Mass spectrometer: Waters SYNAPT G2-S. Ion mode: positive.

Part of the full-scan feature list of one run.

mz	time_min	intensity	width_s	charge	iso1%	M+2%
267.100	1.47	5.3e2	20	-	-	-
237.161	1.47	4.1e2	7	-	-	-
132.102	1.48	7.2e2	7	-	-	-
520.337	1.48	6.2e2	7	-	-	-
237.184	1.48	5.5e2	21	-	-	-
154.061	1.48	5.4e2	29	-	-	-
610.181	1.48	5.4e2	6	1	53	-
365.102	1.48	4.9e2	18	-	-	-
167.070	1.50	1.0e3	18	-	-	-
147.092	1.50	8.9e2	13	-	-	-
212.034	1.50	5.5e2	25	-	-	-
165.055	1.50	4.6e2	23	-	-	-
235.136	1.50	4.4e2	6	-	-	-
496.339	1.52	1.2e3	9	-	-	-
489.101	1.52	9.6e2	31	-	-	-
208.063	1.53	7.2e2	18	-	-	-
106.029	1.53	6.5e2	18	-	-	-
403.115	1.53	4.3e2	16	-	-	-
124.039	1.53	4.2e2	19	-	-	-
381.092	1.55	6.4e2	20	-	-	-
142.068	1.55	4.6e2	14	-	-	-
244.104	1.57	8.6e2	28	-	-	-
289.047	1.57	5.6e2	13	-	-	-
315.092	1.57	4.3e2	12	-	-	-
384.273	1.59	2.0e3	14	1	25	-
397.070	1.59	1.2e3	28	-	-	-
135.092	1.59	1.1e3	7	-	-	-
482.357	1.59	4.9e2	6	-	-	-
137.107	1.60	1.2e3	11	-	-	-
122.048	1.60	6.3e2	17	-	-	-
271.172	1.60	4.7e2	26	-	-	-
164.107	1.62	1.1e3	8	-	-	-
186.058	1.62	7.0e2	27	-	-	-
181.087	1.65	1.1e3	11	-	-	-
159.092	1.65	7.1e2	8	-	-	-
112.113	1.65	5.1e2	8	-	-	-
149.071	1.67	2.1e3	7	-	-	-
119.060	1.67	5.8e2	7	-	-	-
610.184	1.67	4.1e2	9	-	-	-
218.012	1.68	7.7e2	32	-	-	-
210.185	1.70	1.7e3	8	-	-	-
331.071	1.70	1.2e3	21	-	-	-
206.045	1.70	6.9e2	17	-	-	-
203.119	1.70	6.7e2	8	-	-	-
181.133	1.72	1.2e3	7	-	-	-
203.117	1.72	7.6e2	9	-	-	-
222.019	1.72	7.3e2	18	-	-	-
297.121	1.72	6.9e2	20	-	-	-
115.063	1.72	6.4e2	25	-	-	-
187.121	1.72	5.4e2	4	-	-	-
300.216	1.73	1.4e3	7	-	-	-
136.049	1.75	8.0e2	35	-	-	-
196.057	1.75	4.7e2	15	-	-	-
410.180	1.77	1.6e3	9	-	-	-
121.076	1.77	8.7e2	9	-	-	-
139.123	1.77	8.4e2	7	-	-	-
371.166	1.77	5.3e2	14	-	-	-
316.121	1.77	4.5e2	14	-	-	-
178.133	1.77	4.3e2	11	-	-	-
326.072	1.79	6.9e2	19	-	-	-
143.082	1.80	7.5e2	7	-	-	-
219.077	1.80	4.4e2	13	-	-	-
152.107	1.82	2.1e3	31	-	-	-
258.108	1.82	2.0e3	27	-	-	-
184.133	1.82	1.5e3	4	-	-	-
269.078	1.82	1.0e3	8	-	-	-
151.076	1.82	9.9e2	6	-	-	-
211.144	1.82	7.6e2	8	-	-	-
411.184	1.82	6.0e2	10	-	-	-
150.054	1.84	1.5e3	13	1	17	-
190.122	1.84	1.4e3	49	-	-	-
213.123	1.84	1.3e3	8	1	18	-
180.138	1.84	1.1e3	11	-	-	-
252.121	1.84	8.0e2	16	-	-	-
164.118	1.84	7.8e2	5	-	-	-
145.134	1.84	7.1e2	5	-	-	-
145.101	1.84	7.0e2	11	-	-	-
167.056	1.84	6.1e2	11	-	-	-
457.089	1.84	5.5e2	9	-	-	-
163.123	1.84	5.2e2	11	-	-	-
131.086	1.84	5.1e2	55	-	-	-
207.113	1.84	5.0e2	12	-	-	-
153.091	1.84	4.3e2	27	-	-	-
180.149	1.85	2.1e3	4	-	-	-
167.118	1.85	1.8e3	7	-	-	-
152.057	1.85	1.6e3	30	-	-	-
251.139	1.85	1.6e3	29	-	-	-
226.082	1.85	1.4e3	18	-	-	-
134.097	1.85	1.4e3	26	-	-	-
275.109	1.85	1.3e3	12	-	-	-
374.252	1.85	1.1e3	25	-	-	-
372.238	1.85	1.1e3	18	-	-	-
269.074	1.85	1.1e3	8	-	-	-
226.038	1.85	1.0e3	16	-	-	-
283.111	1.85	9.6e2	11	-	-	-
216.102	1.85	9.1e2	7	-	-	-
135.080	1.85	9.1e2	43	-	-	-
419.130	1.85	8.7e2	10	-	-	-
177.054	1.85	8.7e2	37	-	-	-
256.117	1.85	8.7e2	8	-	-	-
